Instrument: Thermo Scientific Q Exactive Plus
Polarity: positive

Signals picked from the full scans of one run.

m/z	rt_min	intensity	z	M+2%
598.3495	11.55	5.0e5	-	-
661.1455	11.55	4.9e5	-	-
679.4053	11.55	4.8e5	-	-
668.3941	11.55	4.7e5	-	-
575.1383	11.55	4.7e5	-	-
571.7326	11.55	4.6e5	-	-
488.2985	11.55	4.4e5	-	-
645.3794	11.55	4.4e5	-	-
565.9317	11.55	4.4e5	-	-
414.3000	11.56	3.5e6	-	-
614.9748	11.56	1.5e6	-	-
570.9486	11.56	1.4e6	-	-
562.1435	11.56	1.2e6	-	-
606.3705	11.56	1.2e6	-	-
632.7862	11.56	1.2e6	-	-
615.1757	11.56	1.1e6	-	-
553.3382	11.56	1.1e6	-	-
623.9806	11.56	1.0e6	-	-
597.5652	11.56	9.9e5	-	-
561.9429	11.56	8.9e5	-	-
646.3820	11.56	8.0e5	2	-
553.1372	11.56	8.0e5	-	-
579.5533	11.56	6.9e5	-	-
583.7429	11.56	6.8e5	-	-
624.1831	11.56	6.5e5	-	-
613.5644	11.56	6.1e5	-	-
574.9378	11.56	6.1e5	-	-
544.7333	11.56	5.8e5	-	-
548.5221	11.56	5.8e5	-	-
602.7643	11.56	5.7e5	-	-
601.3535	11.56	5.5e5	-	-
589.3430	11.56	5.3e5	-	-
598.1476	11.56	5.0e5	-	-
583.5425	11.56	5.0e5	-	-
642.3763	11.56	5.0e5	-	-
576.5488	11.56	4.9e5	-	-
631.3725	11.56	4.7e5	-	-
576.3503	11.56	4.7e5	-	-
604.7586	11.56	4.7e5	-	-
594.1599	11.56	4.6e5	-	-
